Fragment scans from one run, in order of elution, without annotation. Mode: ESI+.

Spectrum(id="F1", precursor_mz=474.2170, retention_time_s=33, msms=[(292.0788, 6), (276.0647, 7), (258.1199, 7), (256.0846, 7), (242.1062, 6), (240.1064, 8), (238.0723, 7), (230.0629, 6), (226.0704, 8), (200.0640, 7), (165.0520, 7), (138.0581, 8), (136.0767, 11), (133.0988, 8), (132.1015, 100), (87.1030, 8), (86.0957, 25), (85.0334, 6)])

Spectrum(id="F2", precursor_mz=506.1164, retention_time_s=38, msms=[(332.1329, 6), (332.0586, 7), (259.0959, 8), (229.1139, 7), (227.0636, 16), (213.1455, 8), (186.0838, 6), (183.0835, 16), (182.0811, 83), (166.0572, 17), (165.0540, 86), (147.0452, 23), (137.0782, 16), (136.0749, 100), (123.0435, 23), (120.0505, 6), (119.0486, 10), (84.0814, 6)])

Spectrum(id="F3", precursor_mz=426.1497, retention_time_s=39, msms=[(183.0840, 9), (182.0809, 87), (166.0574, 9), (165.0549, 84), (147.0438, 17), (137.0780, 10), (136.0755, 100), (123.0443, 26), (119.0489, 13)])

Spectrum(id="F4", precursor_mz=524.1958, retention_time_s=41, msms=[(355.0706, 7), (307.0835, 10), (230.0772, 6), (183.0852, 16), (182.0803, 98), (166.0558, 14), (165.0543, 100), (147.0434, 11), (137.0801, 7), (136.0752, 77), (130.0455, 6), (123.0434, 10), (120.1254, 6), (119.0480, 15), (116.0312, 6), (113.0299, 6), (103.0774, 7), (84.0433, 7)])

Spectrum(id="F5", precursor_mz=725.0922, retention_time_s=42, msms=[(651.0999, 3), (623.0330, 16), (622.0278, 100), (621.4656, 4), (540.0050, 6), (307.0816, 5), (168.0067, 3), (152.0575, 12), (104.0708, 53), (101.0705, 3), (87.0456, 16), (86.0605, 4)])

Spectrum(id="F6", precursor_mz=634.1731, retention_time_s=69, msms=[(473.1258, 21), (472.1249, 100), (442.1114, 29), (437.0854, 27), (425.0970, 13), (424.1085, 14), (410.1258, 15), (398.1205, 13), (391.0791, 13), (347.0958, 13), (316.0790, 30), (315.0720, 19), (298.0679, 17), (285.0727, 15), (283.0670, 14), (276.0767, 19), (233.0726, 15), (84.0826, 14)])

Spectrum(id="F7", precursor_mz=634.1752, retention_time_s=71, msms=[(473.1229, 29), (472.1224, 82), (455.1086, 15), (442.1074, 39), (424.0955, 23), (419.0647, 14), (409.0935, 26), (391.0821, 16), (353.0587, 22), (346.0955, 21), (341.1599, 16), (317.0774, 23), (316.0829, 16), (315.0736, 15), (269.1009, 27), (268.1048, 100), (137.0651, 20), (136.0616, 70)])

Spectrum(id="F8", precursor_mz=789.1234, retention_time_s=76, msms=[(623.0316, 15), (622.0283, 100), (540.0078, 5), (168.1023, 22), (152.0788, 6), (151.0751, 73)])

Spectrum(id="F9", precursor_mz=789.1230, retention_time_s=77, msms=[(624.0336, 5), (623.0305, 15), (622.0280, 100), (540.0021, 3), (168.1017, 19), (152.0789, 5), (151.0754, 75), (119.0479, 5)])

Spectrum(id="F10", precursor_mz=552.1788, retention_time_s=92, msms=[(285.1024, 3), (284.0983, 12), (153.0577, 12), (152.0565, 100), (137.0447, 4), (135.0293, 6), (110.0375, 3)])

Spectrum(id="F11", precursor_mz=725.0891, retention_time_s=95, msms=[(643.9908, 9), (624.0605, 8), (623.0334, 17), (622.0295, 100), (621.7380, 6), (558.0057, 9), (540.0087, 6), (512.0045, 6), (477.9806, 5), (475.9874, 5), (442.0891, 6), (412.9492, 6), (353.9366, 6), (308.0868, 6), (306.0610, 6), (174.0492, 7), (152.0587, 11), (104.0698, 26)])

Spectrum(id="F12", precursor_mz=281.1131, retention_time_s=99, msms=[(262.0581, 8), (228.9385, 12), (173.0358, 8), (172.9888, 9), (168.9202, 9), (153.0418, 12), (152.9605, 10), (152.0986, 7), (152.0571, 100), (145.0464, 8), (142.0164, 7), (135.0684, 12), (135.0300, 16), (130.0604, 8), (128.9599, 7), (120.0798, 35), (103.0528, 12), (97.0259, 11)])

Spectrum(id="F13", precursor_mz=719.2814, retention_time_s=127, msms=[(719.2744, 23), (622.0326, 22), (587.2471, 11), (487.1501, 12), (446.1913, 13), (371.1510, 13), (364.0781, 11), (361.1352, 15), (360.1595, 37), (359.1544, 100), (341.1587, 13), (333.1398, 17), (299.2928, 11), (274.1006, 13), (245.1237, 11), (227.1030, 20), (189.0865, 27), (97.0298, 14)])

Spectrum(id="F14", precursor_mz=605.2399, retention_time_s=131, msms=[(443.1470, 14), (442.1478, 29), (410.0557, 11), (340.9505, 11), (333.1337, 10), (332.1444, 13), (314.1223, 11), (313.2138, 11), (284.0966, 15), (274.1014, 11), (246.1146, 12), (245.1107, 100), (227.0950, 11), (224.1204, 11), (218.0904, 22), (217.0824, 25), (189.0847, 19), (126.0534, 11)])

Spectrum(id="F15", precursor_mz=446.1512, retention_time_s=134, msms=[(314.0976, 7), (283.0887, 10), (273.0536, 7), (228.0488, 7), (175.0109, 11), (166.0562, 9), (157.0655, 8), (154.0148, 8), (153.0530, 10), (152.1888, 8), (152.0985, 12), (152.0566, 100), (149.0536, 7), (137.0164, 8), (135.0322, 16), (128.0538, 10), (115.0522, 9), (88.0427, 10)])

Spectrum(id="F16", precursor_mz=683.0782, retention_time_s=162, msms=[(624.0190, 7), (623.0295, 15), (622.0275, 100), (621.7326, 4), (585.8362, 4), (557.9994, 5), (540.0055, 13), (414.0689, 3), (413.9596, 4), (357.1118, 5), (294.0460, 3), (274.0393, 5), (247.0012, 4), (243.1012, 4), (242.1022, 5), (204.9760, 4), (202.1137, 3), (177.0291, 4)])

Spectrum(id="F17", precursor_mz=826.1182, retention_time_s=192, msms=[(624.0331, 5), (623.0320, 14), (622.0285, 100), (205.0965, 21), (189.0735, 5), (188.0704, 42)])

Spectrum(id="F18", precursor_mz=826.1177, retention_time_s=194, msms=[(623.0306, 13), (622.0288, 100), (540.0034, 3), (205.0972, 20), (189.0736, 6), (188.0706, 40)])

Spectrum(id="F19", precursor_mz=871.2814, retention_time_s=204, msms=[(592.1675, 17), (502.0382, 11), (500.0488, 10), (465.1038, 27), (464.1095, 24), (463.1067, 100), (462.1272, 12), (462.0717, 12), (447.0997, 12), (446.0812, 20), (362.0246, 13), (359.0345, 10), (332.0256, 18), (277.0266, 18), (205.0965, 41), (189.0737, 11), (188.0689, 38), (116.0718, 11)])

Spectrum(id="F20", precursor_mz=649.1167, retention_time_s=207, msms=[(514.0573, 47), (475.1262, 9), (447.1413, 14), (402.1154, 17), (386.0226, 13), (288.0371, 100), (279.0629, 10), (261.0544, 11), (243.0410, 11), (213.0128, 10), (188.0708, 9), (176.9924, 11), (162.0684, 19), (136.0618, 26), (113.0478, 11), (112.0505, 29), (111.0462, 10), (95.0249, 9)])

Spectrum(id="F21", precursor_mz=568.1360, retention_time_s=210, msms=[(475.0996, 20), (421.0851, 16), (306.0717, 18), (288.0746, 15), (257.0821, 14), (245.0602, 35), (243.0437, 42), (235.0186, 16), (231.0420, 63), (193.0576, 29), (188.0736, 20), (179.0344, 14), (177.0329, 100), (160.0029, 15), (140.0186, 18), (136.0395, 18), (131.0490, 17), (130.0481, 21)])

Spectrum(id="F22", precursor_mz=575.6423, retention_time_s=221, msms=[(538.1256, 16), (502.1125, 15), (415.0813, 17), (409.0837, 30), (355.0751, 16), (265.0320, 32), (235.0205, 20), (233.0541, 24), (232.0481, 23), (231.0420, 100), (215.0483, 17), (199.0698, 17), (185.0380, 17), (179.0488, 27), (177.0339, 59), (162.0212, 16), (136.0606, 36), (130.0489, 51)])

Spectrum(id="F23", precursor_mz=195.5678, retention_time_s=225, msms=[(184.0753, 29), (183.0692, 36), (180.0802, 33), (169.0834, 25), (168.0818, 20), (155.0722, 21), (154.0645, 33), (152.0647, 24), (127.0620, 23), (122.0602, 20), (119.0638, 24), (119.0421, 21), (114.0444, 20), (113.0551, 100), (106.0668, 24), (106.0450, 47), (100.1158, 23), (99.0593, 20)])

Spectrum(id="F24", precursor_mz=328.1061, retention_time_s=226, msms=[(285.0964, 27), (253.1125, 23), (247.0685, 17), (233.0581, 22), (231.0426, 100), (221.0909, 18), (199.0683, 34), (185.0380, 36), (179.0467, 23), (170.0262, 21), (162.0213, 24), (155.0793, 23), (147.0770, 17), (142.0325, 24), (140.0171, 31), (135.0523, 17), (130.0518, 28), (126.0894, 17)])

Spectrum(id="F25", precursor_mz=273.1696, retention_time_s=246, msms=[(244.0716, 5), (236.1271, 18), (226.0632, 9), (222.1102, 13), (194.0855, 4), (193.0756, 5), (188.0704, 7), (166.0593, 4), (165.0544, 15), (162.0496, 4), (159.0858, 4), (137.0596, 11), (130.1436, 5), (126.1265, 9), (124.0466, 7), (123.0437, 100), (112.1128, 26), (91.0835, 4)])

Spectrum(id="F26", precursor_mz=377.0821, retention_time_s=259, msms=[(377.0829, 41), (359.0669, 21), (273.0307, 21), (255.0144, 29), (237.0059, 12), (231.0169, 19), (215.0552, 13), (197.0396, 17), (195.1505, 13), (185.0170, 15), (164.0395, 21), (163.0379, 100), (145.0292, 32), (135.0463, 17), (127.0881, 13), (120.0785, 15), (117.0323, 29), (110.0732, 13)])

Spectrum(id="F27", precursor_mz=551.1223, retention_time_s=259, msms=[(429.0660, 16), (411.2682, 5), (411.0613, 17), (405.0650, 7), (387.0577, 9), (375.0414, 6), (299.0427, 5), (273.0259, 7), (255.0145, 11), (231.0154, 13), (213.0037, 7), (185.0148, 6), (164.0411, 8), (163.0386, 100), (151.0069, 6), (145.0280, 20), (135.0437, 15), (117.0335, 6)])

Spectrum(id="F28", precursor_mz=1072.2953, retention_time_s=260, msms=[(459.1258, 19), (420.0965, 6), (414.1199, 7), (335.0748, 25), (329.0841, 12), (317.0653, 11), (295.0777, 8), (293.1014, 46), (284.0757, 6), (275.0904, 9), (258.0439, 28), (231.1019, 7), (214.0531, 10), (169.0491, 6), (168.0366, 9), (167.0338, 100), (148.0475, 7), (147.0438, 64)])

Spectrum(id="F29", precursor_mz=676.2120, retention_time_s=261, msms=[(673.1870, 15), (590.1835, 14), (429.1349, 23), (428.1306, 47), (411.1209, 20), (410.1192, 17), (386.1848, 15), (369.0979, 22), (315.0571, 15), (301.1051, 13), (293.1042, 24), (249.0405, 26), (187.1108, 18), (181.0490, 16), (171.1188, 16), (167.0386, 15), (148.0484, 22), (147.0418, 100)])

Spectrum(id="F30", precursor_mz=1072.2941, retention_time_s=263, msms=[(460.1303, 11), (459.1295, 21), (420.0945, 21), (414.1170, 14), (336.0782, 12), (335.0765, 19), (329.0893, 12), (317.0674, 14), (313.0905, 11), (311.0728, 11), (293.1020, 45), (277.0676, 10), (259.0502, 10), (258.0407, 57), (214.0529, 16), (209.0427, 10), (167.0322, 100), (147.0437, 57)])

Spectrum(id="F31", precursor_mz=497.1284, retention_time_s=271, msms=[(440.2685, 9), (317.0543, 11), (315.0468, 32), (240.0636, 10), (233.0485, 13), (189.1806, 9), (187.1704, 9), (187.1458, 20), (167.0330, 100), (161.1354, 10), (155.1596, 9), (151.0387, 10), (136.0779, 9), (135.1170, 9), (116.0741, 11), (110.0713, 17), (97.0416, 9), (97.0237, 11)])

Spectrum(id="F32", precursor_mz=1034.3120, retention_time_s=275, msms=[(1019.3036, 8), (1018.2861, 12), (1017.2847, 18), (857.2303, 4), (856.2386, 9), (855.2352, 17), (726.2005, 4), (725.1951, 8), (693.1814, 3), (564.1414, 9), (563.1390, 26), (403.0916, 5), (402.0935, 20), (401.0856, 100), (383.0782, 5), (294.1035, 3), (293.1013, 6), (147.0439, 9)])

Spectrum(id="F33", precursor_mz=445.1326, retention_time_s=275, msms=[(363.1193, 5), (346.0585, 4), (298.2278, 4), (251.0907, 5), (227.1672, 5), (178.0555, 16), (177.0545, 100), (160.0721, 4), (149.0866, 4), (149.0583, 4), (146.0307, 8), (145.0284, 37), (141.0156, 5), (130.0598, 4), (129.1008, 5), (129.0798, 4), (117.0595, 3), (117.0319, 7)])

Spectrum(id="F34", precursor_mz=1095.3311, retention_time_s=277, msms=[(946.2653, 11), (945.2654, 24), (784.2154, 13), (783.2139, 22), (491.1159, 10), (457.1147, 8), (349.0813, 14), (348.0790, 15), (347.0748, 100), (330.0687, 14), (329.0645, 65), (317.0648, 10), (294.1028, 10), (293.1005, 26), (287.0497, 7), (167.0337, 6), (147.0435, 16), (111.0484, 11)])

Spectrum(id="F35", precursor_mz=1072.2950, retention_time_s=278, msms=[(460.1324, 10), (459.1273, 37), (420.0954, 11), (335.0733, 25), (329.0835, 10), (294.1038, 12), (293.1013, 74), (275.0929, 9), (258.0429, 24), (232.0631, 7), (214.0559, 8), (211.0238, 9), (209.0446, 7), (169.0462, 8), (168.0362, 10), (167.0336, 100), (148.0481, 10), (147.0442, 83)])

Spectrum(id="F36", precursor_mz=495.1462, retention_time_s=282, msms=[(495.1469, 100), (427.0827, 4), (337.1578, 4), (332.0793, 4), (331.0938, 6), (331.0573, 4), (293.1023, 4), (231.0436, 8), (203.0520, 4), (198.0948, 4), (189.0893, 4), (185.0119, 5), (148.0497, 6), (147.0448, 28), (128.9939, 4), (120.0773, 6), (119.0480, 5), (110.0724, 7)])

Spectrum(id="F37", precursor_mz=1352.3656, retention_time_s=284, msms=[(935.2658, 18), (934.2661, 55), (933.2651, 100), (773.2116, 6), (772.2141, 19), (771.2108, 44), (641.1669, 6), (591.1346, 5), (480.1223, 8), (479.1175, 44), (429.0804, 13), (318.0676, 23), (317.0656, 96), (308.0919, 17), (293.1020, 13), (289.0502, 4), (179.0493, 7), (147.0438, 6)])

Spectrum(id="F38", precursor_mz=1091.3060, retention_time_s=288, msms=[(935.2628, 9), (934.2700, 18), (933.2653, 42), (773.2148, 4), (772.2117, 13), (771.2111, 26), (642.1735, 3), (641.1719, 7), (480.1206, 12), (479.1187, 38), (319.0656, 5), (318.0673, 24), (317.0646, 100), (293.1024, 9), (147.0432, 10)])

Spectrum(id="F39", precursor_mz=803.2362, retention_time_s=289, msms=[(481.0746, 7), (335.0764, 7), (317.0637, 16), (309.0934, 12), (303.0460, 8), (294.1076, 13), (293.1004, 52), (245.1177, 7), (231.0959, 10), (209.0438, 10), (205.0510, 11), (177.0535, 7), (173.0605, 7), (163.0374, 30), (148.0478, 11), (147.0794, 7), (147.0438, 100), (134.0443, 6)])

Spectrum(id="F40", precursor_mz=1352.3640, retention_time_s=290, msms=[(935.2774, 12), (934.2707, 38), (933.2641, 59), (792.4343, 8), (788.2141, 9), (772.2161, 10), (771.2101, 25), (757.1968, 12), (479.1153, 19), (466.0927, 9), (465.1173, 13), (317.0661, 100), (303.0522, 11), (293.1074, 10), (177.0543, 12), (169.0598, 11), (147.0455, 9), (83.0067, 8)])

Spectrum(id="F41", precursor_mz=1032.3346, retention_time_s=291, msms=[(1032.3280, 11), (871.2854, 11), (870.2853, 41), (787.1990, 9), (580.1952, 9), (579.1913, 48), (578.1852, 100), (495.1061, 14), (411.0907, 12), (399.0720, 10), (333.0547, 12), (317.0627, 9), (303.0523, 10), (294.1007, 10), (293.1022, 38), (249.0391, 35), (194.0794, 10), (147.0445, 28)])

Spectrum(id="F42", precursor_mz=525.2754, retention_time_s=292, msms=[(522.2941, 16), (442.2766, 23), (348.1536, 23), (328.1983, 14), (270.1700, 25), (265.1201, 25), (231.0220, 15), (220.1138, 15), (219.1128, 71), (211.1432, 25), (191.1182, 46), (183.1488, 23), (175.1173, 25), (147.0409, 17), (136.0751, 41), (121.0825, 22), (120.0814, 100), (112.0895, 16)])

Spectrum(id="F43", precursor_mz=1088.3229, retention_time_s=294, msms=[(1088.3245, 55), (908.2576, 7), (797.2275, 15), (796.2307, 34), (635.1782, 7), (634.1791, 20), (618.1703, 9), (617.1699, 34), (616.1641, 100), (473.1244, 10), (472.1230, 39), (455.1151, 23), (454.1126, 65), (424.1008, 7), (294.1038, 7), (293.1019, 46), (148.0466, 10), (147.0435, 61)])

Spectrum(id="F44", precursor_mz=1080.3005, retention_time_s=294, msms=[(1080.2961, 100), (934.2632, 14), (933.2667, 28), (919.2406, 25), (918.2380, 38), (771.2183, 13), (627.1525, 14), (626.1481, 46), (479.1187, 20), (465.0978, 23), (464.0952, 65), (448.1031, 12), (446.0834, 12), (338.0612, 17), (318.0675, 17), (317.0650, 79), (293.1028, 21), (147.0439, 34)])

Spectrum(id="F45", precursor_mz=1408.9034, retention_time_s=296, msms=[(936.2716, 3), (935.2716, 12), (934.2692, 28), (933.2651, 64), (773.2178, 5), (772.2140, 14), (771.2115, 34), (480.1211, 7), (479.1179, 32), (318.0688, 15), (317.0659, 100)])

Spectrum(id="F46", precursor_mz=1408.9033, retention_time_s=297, msms=[(935.2703, 10), (934.2669, 30), (933.2648, 55), (773.2168, 4), (772.2142, 12), (771.2114, 31), (480.1201, 9), (479.1177, 29), (319.0703, 3), (318.0682, 18), (317.0660, 100)])

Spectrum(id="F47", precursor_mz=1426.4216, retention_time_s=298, msms=[(974.2521, 6), (973.2573, 11), (964.2741, 3), (963.2804, 5), (936.2697, 4), (935.2713, 15), (934.2664, 33), (933.2639, 75), (773.2170, 6), (772.2133, 16), (771.2095, 44), (481.1227, 4), (480.1205, 10), (479.1176, 37), (319.0711, 5), (318.0672, 21), (317.0650, 100), (293.1004, 3)])

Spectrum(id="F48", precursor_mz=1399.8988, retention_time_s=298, msms=[(936.2661, 3), (935.2663, 13), (934.2676, 33), (933.2659, 56), (772.2161, 16), (771.2102, 33), (480.1205, 6), (479.1162, 33), (319.0687, 7), (318.0670, 19), (317.0643, 100)])

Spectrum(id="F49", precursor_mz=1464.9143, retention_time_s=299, msms=[(1044.3285, 3), (935.2642, 11), (934.2668, 21), (933.2636, 54), (773.2130, 6), (772.2176, 15), (771.2111, 32), (572.1782, 5), (481.1259, 5), (480.1189, 9), (479.1188, 34), (319.0684, 3), (318.0684, 19), (317.0652, 100), (293.1031, 4)])

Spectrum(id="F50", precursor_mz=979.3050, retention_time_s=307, msms=[(977.2899, 8), (948.2841, 4), (947.2840, 10), (816.2379, 5), (815.2368, 9), (785.2294, 10), (493.1325, 27), (411.0909, 7), (335.0766, 6), (332.0837, 21), (331.0812, 100), (323.1133, 7), (317.0624, 4), (294.1042, 4), (293.1031, 26), (181.0498, 6), (177.0541, 7), (147.0434, 18)])

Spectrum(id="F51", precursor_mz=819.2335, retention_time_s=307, msms=[(763.4155, 13), (711.3740, 12), (428.1171, 14), (412.0955, 13), (411.0935, 23), (377.6984, 13), (367.0247, 14), (317.0555, 15), (294.0989, 22), (293.0998, 38), (267.0549, 12), (249.0405, 76), (205.0521, 12), (197.0821, 12), (169.1272, 17), (165.0535, 12), (148.0460, 12), (147.0439, 100)])

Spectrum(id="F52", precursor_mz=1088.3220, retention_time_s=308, msms=[(1088.3234, 37), (926.2675, 6), (908.2599, 10), (797.2247, 10), (796.2268, 14), (635.1761, 10), (634.1770, 29), (618.1747, 7), (617.1677, 27), (616.1621, 100), (473.1234, 15), (472.1227, 58), (455.1154, 11), (454.1120, 39), (424.1034, 6), (294.1048, 7), (293.1013, 53), (147.0435, 32)])

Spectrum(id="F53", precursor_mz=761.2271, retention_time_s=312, msms=[(622.0305, 25), (469.1384, 9), (411.0940, 39), (307.0750, 15), (294.1027, 18), (293.1024, 54), (289.0667, 9), (275.0924, 12), (257.0754, 10), (250.0426, 13), (249.0395, 100), (205.0541, 11), (187.0731, 12), (173.1288, 8), (148.0476, 22), (147.0447, 96), (145.0501, 9), (127.0376, 9)])

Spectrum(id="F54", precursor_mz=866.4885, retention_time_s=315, msms=[(866.4873, 100), (731.3708, 2), (730.3538, 2), (711.8635, 1), (694.3456, 2), (640.2913, 2), (409.1762, 2), (397.2082, 2), (316.1840, 2), (308.1568, 2), (268.1641, 2), (259.0821, 2), (240.1330, 2), (227.1069, 3), (197.1282, 3), (169.1328, 2), (169.0936, 2), (147.0427, 3)])

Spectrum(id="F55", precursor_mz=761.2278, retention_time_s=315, msms=[(622.0251, 17), (412.0926, 11), (411.0959, 21), (294.1086, 6), (293.0988, 47), (289.0648, 5), (275.0924, 7), (257.0835, 6), (250.0406, 12), (249.0392, 97), (213.0892, 8), (205.0490, 6), (169.0494, 6), (165.0566, 9), (148.0464, 14), (147.0441, 100), (129.0514, 6), (111.0428, 12)])

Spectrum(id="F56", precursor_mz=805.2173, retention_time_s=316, msms=[(318.0638, 4), (295.1049, 4), (294.1056, 12), (293.1010, 74), (257.0806, 4), (231.1012, 6), (213.1592, 4), (213.0894, 4), (189.0821, 4), (187.0759, 5), (185.1614, 6), (185.0433, 14), (169.0502, 6), (167.0326, 25), (165.0574, 4), (148.0471, 15), (147.0434, 100), (111.0436, 5)])

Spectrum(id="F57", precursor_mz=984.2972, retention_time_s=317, msms=[(527.1373, 6), (413.0927, 5), (412.0942, 8), (411.0905, 36), (295.1062, 5), (294.1037, 13), (293.1014, 100), (275.0892, 11), (250.0403, 10), (249.0390, 56), (231.1004, 7), (213.0894, 10), (185.0445, 21), (169.0505, 6), (167.0337, 24), (148.0472, 10), (147.0437, 90), (111.0439, 6)])

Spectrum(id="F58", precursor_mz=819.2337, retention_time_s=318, msms=[(412.0955, 4), (411.0914, 21), (294.1042, 9), (293.1013, 45), (275.0899, 4), (250.0427, 12), (249.0394, 93), (213.0883, 6), (169.0496, 4), (148.0471, 10), (147.0437, 100), (129.0529, 3), (111.0449, 4)])

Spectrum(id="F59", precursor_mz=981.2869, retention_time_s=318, msms=[(704.1937, 5), (703.1811, 8), (527.1379, 11), (412.0947, 11), (411.0911, 57), (365.0837, 4), (295.1053, 4), (294.1045, 17), (293.1014, 100), (275.0930, 13), (250.0402, 20), (249.0393, 95), (231.0986, 7), (213.0896, 5), (169.0501, 7), (148.0486, 8), (147.0432, 97), (111.0438, 6)])

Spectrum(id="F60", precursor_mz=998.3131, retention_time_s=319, msms=[(527.1213, 17), (495.1443, 16), (427.2136, 19), (411.0910, 47), (324.1151, 28), (323.1091, 63), (317.0694, 26), (294.1047, 21), (293.1009, 100), (275.0916, 16), (249.0377, 71), (185.0434, 34), (178.0580, 18), (177.0535, 51), (167.0338, 57), (157.0501, 19), (148.0444, 33), (147.0444, 78)])

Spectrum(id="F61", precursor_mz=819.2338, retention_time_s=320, msms=[(703.1833, 4), (412.0945, 4), (411.0930, 30), (294.1039, 9), (293.1022, 60), (275.0911, 8), (250.0431, 18), (249.0389, 100), (234.0173, 5), (223.0615, 6), (213.0902, 7), (205.0487, 4), (187.0764, 5), (169.0468, 5), (148.0452, 10), (147.0435, 94), (129.0561, 4), (119.0512, 5)])

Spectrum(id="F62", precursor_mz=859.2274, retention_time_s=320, msms=[(809.1561, 30), (563.2215, 12), (425.0421, 18), (401.1000, 13), (383.0376, 10), (377.1483, 16), (357.0630, 10), (293.1023, 30), (249.0374, 22), (213.0878, 18), (209.0993, 12), (170.0567, 14), (148.0454, 11), (147.0433, 100), (129.0568, 11), (120.0825, 11), (110.0716, 16), (84.0462, 10)])

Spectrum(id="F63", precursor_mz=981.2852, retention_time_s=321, msms=[(703.1863, 5), (527.1356, 15), (455.1499, 7), (412.0963, 13), (411.0913, 55), (365.0905, 5), (317.0633, 8), (294.1045, 15), (293.1009, 100), (276.1009, 5), (275.0901, 14), (250.0426, 7), (249.0388, 98), (231.1007, 6), (213.0871, 9), (177.0512, 5), (148.0464, 6), (147.0436, 100)])

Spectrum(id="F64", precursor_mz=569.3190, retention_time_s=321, msms=[(260.1078, 32), (243.1332, 48), (243.0788, 29), (225.1250, 64), (217.1185, 100), (215.1361, 27), (214.1574, 19), (197.1270, 22), (177.0869, 19), (149.0731, 44), (147.0444, 29), (130.1255, 19), (129.1294, 19), (129.1004, 56), (120.0786, 27), (110.0752, 27), (104.0531, 34), (86.0954, 33)])

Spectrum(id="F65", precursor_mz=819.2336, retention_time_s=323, msms=[(411.0910, 20), (294.1056, 7), (293.1018, 41), (275.0919, 7), (250.0423, 10), (249.0392, 83), (213.0899, 5), (169.0491, 3), (148.0479, 9), (147.0436, 100), (111.0436, 4)])

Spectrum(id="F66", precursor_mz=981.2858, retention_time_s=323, msms=[(703.1922, 5), (527.1430, 6), (455.1509, 6), (412.0963, 9), (411.0907, 56), (365.0889, 4), (323.1116, 5), (317.0677, 5), (294.1064, 26), (293.1015, 93), (275.0891, 8), (250.0423, 12), (249.0391, 100), (231.1051, 5), (213.0914, 5), (148.0474, 9), (147.0435, 79), (111.0446, 6)])

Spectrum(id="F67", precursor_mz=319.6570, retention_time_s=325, msms=[(310.2109, 4), (293.1845, 5), (236.1292, 6), (222.1579, 4), (222.1116, 40), (221.1251, 6), (220.1255, 4), (166.0571, 4), (165.0545, 16), (164.0691, 5), (136.0715, 8), (129.1464, 4), (124.0481, 7), (123.0440, 100), (105.0340, 4), (100.0750, 6), (92.0616, 4), (84.0806, 6)])

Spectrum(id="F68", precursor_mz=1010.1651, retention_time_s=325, msms=[(1010.1691, 26), (527.1356, 16), (485.1603, 19), (429.1993, 29), (411.0870, 69), (324.1210, 41), (323.1105, 100), (317.0668, 26), (305.0951, 20), (293.1021, 22), (249.0392, 95), (209.1023, 44), (177.0546, 85), (175.1101, 19), (159.0896, 27), (147.0426, 26), (130.0637, 18), (110.0714, 62)])

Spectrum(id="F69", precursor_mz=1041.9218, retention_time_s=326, msms=[(1038.4434, 22), (1038.1682, 17), (1037.9276, 34), (1037.6707, 34), (1037.4158, 39), (1037.1635, 35), (1036.9442, 14), (1033.4089, 17), (435.1595, 69), (320.1345, 32), (317.0607, 18), (293.1030, 19), (250.0993, 38), (249.0988, 100), (221.1038, 53), (183.1514, 13), (147.0447, 17), (110.0710, 19)])

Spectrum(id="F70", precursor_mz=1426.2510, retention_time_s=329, msms=[(1426.2510, 100), (1423.4155, 14), (1420.2391, 19), (1417.9015, 14), (1368.8857, 13), (1347.5510, 15), (1076.6205, 15), (801.2364, 14), (564.2214, 23), (563.2203, 36), (448.1956, 39), (378.1639, 22), (377.1591, 50), (349.1646, 14), (293.0977, 14), (147.0441, 14), (120.0776, 14), (110.0701, 14)])

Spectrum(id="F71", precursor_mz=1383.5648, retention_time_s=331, msms=[(1383.5653, 100), (1378.2195, 9), (1377.8975, 13), (1377.5952, 7), (1377.2028, 6), (1359.2240, 6), (1358.8809, 10), (1325.5519, 6), (1238.8463, 6), (436.1658, 15), (435.1616, 98), (321.1380, 7), (320.1363, 36), (292.1400, 10), (250.1017, 8), (249.0981, 60), (221.1034, 25), (159.0913, 6)])

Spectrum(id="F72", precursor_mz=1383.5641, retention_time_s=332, msms=[(1383.5636, 86), (1378.8884, 15), (1377.9178, 16), (1377.2429, 10), (1371.2637, 13), (1358.2380, 12), (714.3356, 15), (618.2990, 13), (436.1637, 19), (435.1614, 100), (320.1365, 27), (293.1003, 15), (292.1416, 13), (249.0976, 66), (221.1024, 34), (175.1085, 13), (147.0430, 16), (110.0693, 25)])

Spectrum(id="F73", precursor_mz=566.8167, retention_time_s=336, msms=[(505.1854, 29), (465.1638, 37), (448.1531, 25), (378.1245, 34), (343.2340, 23), (326.1541, 23), (317.1532, 26), (298.1412, 25), (263.1011, 36), (244.1665, 88), (235.1094, 44), (229.1167, 28), (213.1584, 35), (203.0696, 23), (201.1226, 27), (185.1644, 100), (147.1129, 37), (120.0788, 46)])

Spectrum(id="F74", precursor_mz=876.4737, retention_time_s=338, msms=[(876.4725, 100), (869.9340, 2), (803.9678, 2), (800.4650, 3), (731.4163, 2), (719.3726, 4), (477.2700, 2), (317.0599, 3), (249.0433, 3), (226.1643, 3), (213.1814, 4), (210.0921, 3), (183.0881, 3), (175.1172, 4), (159.1602, 3), (150.0532, 3), (149.0999, 2), (110.0698, 3)])

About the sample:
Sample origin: Solanum tuberosum
Mass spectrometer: maXis Impact
Material: potato tuber
Method: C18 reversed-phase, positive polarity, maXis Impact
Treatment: raw (unprocessed)
Strain: All Blue
Flesh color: Purple
Title: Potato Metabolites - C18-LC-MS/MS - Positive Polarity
